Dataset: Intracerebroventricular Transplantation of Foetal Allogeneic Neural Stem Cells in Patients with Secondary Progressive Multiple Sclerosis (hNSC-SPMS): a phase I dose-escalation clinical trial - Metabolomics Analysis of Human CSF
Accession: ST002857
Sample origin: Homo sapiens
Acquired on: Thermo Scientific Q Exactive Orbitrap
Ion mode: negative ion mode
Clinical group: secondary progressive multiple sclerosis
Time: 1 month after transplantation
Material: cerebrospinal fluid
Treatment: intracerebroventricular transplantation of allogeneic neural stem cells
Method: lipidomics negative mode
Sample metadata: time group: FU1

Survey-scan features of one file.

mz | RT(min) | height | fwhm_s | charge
187.108 | 0.05 | 8.8e3 | 4 | -
291.183 | 0.06 | 8.0e3 | 2 | -
237.144 | 0.06 | 8.4e3 | 5 | -
136.039 | 0.07 | 8.4e3 | 6 | -
164.090 | 0.08 | 7.9e3 | 3 | -
244.155 | 0.09 | 8.9e3 | 3 | -
202.029 | 0.10 | 1.5e4 | 6 | -
282.183 | 0.10 | 1.0e4 | 5 | -
251.115 | 0.10 | 8.8e3 | 4 | -
246.136 | 0.10 | 8.4e3 | 2 | -
211.134 | 0.10 | 7.9e3 | 3 | -
225.136 | 0.10 | 7.6e3 | 3 | -
163.050 | 0.11 | 1.0e4 | 7 | -
183.102 | 0.11 | 8.7e3 | 4 | -
167.090 | 0.12 | 1.1e4 | 7 | -
198.088 | 0.12 | 9.7e3 | 6 | -
161.082 | 0.12 | 1.0e4 | 4 | -
263.140 | 0.12 | 9.7e3 | 4 | -
164.046 | 0.12 | 9.4e3 | 3 | -
298.178 | 0.12 | 9.1e3 | 3 | -
234.976 | 0.12 | 8.1e3 | 3 | -
146.035 | 0.13 | 1.1e4 | 2 | -
148.087 | 0.13 | 8.4e3 | 5 | -
210.088 | 0.14 | 1.1e4 | 5 | -
256.130 | 0.14 | 9.7e3 | 2 | -
215.140 | 0.14 | 9.1e3 | 2 | -
281.187 | 0.14 | 8.2e3 | 3 | -
152.046 | 0.14 | 7.2e3 | 3 | -
191.119 | 0.14 | 9.4e3 | 2 | -
286.772 | 0.20 | 1.1e5 | 6 | -
378.894 | 0.20 | 1.1e5 | 6 | -
572.113 | 0.20 | 8.5e4 | 6 | -
466.819 | 0.20 | 7.3e4 | 5 | -
424.712 | 0.22 | 1.2e5 | 6 | -
484.667 | 0.22 | 1.2e5 | 5 | -
292.943 | 0.22 | 1.1e5 | 6 | -
482.670 | 0.24 | 1.1e5 | 6 | -
282.949 | 0.24 | 8.2e4 | 8 | -
450.952 | 0.26 | 1.2e5 | 6 | -
406.766 | 0.26 | 1.1e5 | 6 | -
548.885 | 0.26 | 1.1e5 | 8 | -
384.878 | 0.26 | 1.1e5 | 6 | -
428.904 | 0.26 | 1.1e5 | 5 | -
280.827 | 0.26 | 1.1e5 | 5 | -
426.708 | 0.26 | 1.1e5 | 5 | -
464.884 | 0.26 | 1.1e5 | 8 | -
262.901 | 0.26 | 1.1e5 | 6 | -
288.942 | 0.26 | 1.1e5 | 5 | -
448.756 | 0.26 | 1.1e5 | 6 | -
514.728 | 0.26 | 9.6e4 | 5 | -
532.955 | 0.26 | 9.5e4 | 5 | -
573.110 | 0.26 | 9.2e4 | 9 | -
452.949 | 0.26 | 9.0e4 | 5 | -
554.718 | 0.26 | 8.8e4 | 8 | -
304.872 | 0.26 | 7.6e4 | 6 | -
518.806 | 0.28 | 1.2e5 | 8 | -
600.810 | 0.28 | 1.1e5 | 9 | -
536.775 | 0.28 | 1.1e5 | 6 | -
244.916 | 0.28 | 1.1e5 | 9 | -
506.938 | 0.28 | 1.1e5 | 8 | -
656.687 | 0.28 | 1.1e5 | 5 | -
758.824 | 0.28 | 1.1e5 | 8 | -
762.818 | 0.28 | 1.1e5 | 6 | -
700.783 | 0.28 | 1.1e5 | 6 | -
480.994 | 0.28 | 1.0e5 | 11 | -
680.732 | 0.28 | 1.0e5 | 6 | -
382.880 | 0.28 | 1.0e5 | 6 | -
557.000 | 0.28 | 1.0e5 | 8 | -
546.887 | 0.28 | 9.9e4 | 9 | -
490.926 | 0.28 | 9.7e4 | 10 | -
540.769 | 0.28 | 9.4e4 | 6 | -
736.694 | 0.28 | 9.3e4 | 5 | -
218.874 | 0.28 | 8.9e4 | 6 | -
492.680 | 0.28 | 8.4e4 | 5 | -
390.797 | 0.28 | 8.4e4 | 5 | -
243.062 | 0.28 | 8.2e4 | 9 | -
636.722 | 0.28 | 8.0e4 | 5 | -
518.918 | 0.28 | 7.9e4 | 10 | -
630.646 | 0.28 | 7.4e4 | 5 | -
808.910 | 0.31 | 1.2e5 | 9 | -
542.852 | 0.31 | 1.2e5 | 9 | -
646.901 | 0.31 | 1.1e5 | 9 | -
578.764 | 0.31 | 1.1e5 | 6 | -
478.817 | 0.31 | 1.0e5 | 8 | -
432.966 | 0.31 | 9.8e4 | 11 | -
682.814 | 0.31 | 9.6e4 | 6 | -
572.929 | 0.31 | 9.1e4 | 9 | -
314.810 | 0.31 | 8.1e4 | 6 | -
184.959 | 0.31 | 8.1e4 | 11 | -
357.016 | 0.33 | 1.1e5 | 5 | -
912.877 | 0.33 | 9.9e4 | 5 | -
163.060 | 0.33 | 9.8e4 | 5 | -
648.984 | 0.33 | 9.6e4 | 5 | -
391.072 | 0.33 | 9.1e4 | 5 | -
388.959 | 0.33 | 9.0e4 | 7 | -
652.935 | 0.33 | 8.7e4 | 10 | -
240.965 | 0.33 | 7.2e4 | 6 | -
249.047 | 0.33 | 6.9e4 | 5 | -
879.046 | 0.35 | 1.2e5 | 5 | -
624.966 | 0.35 | 1.2e5 | 5 | -
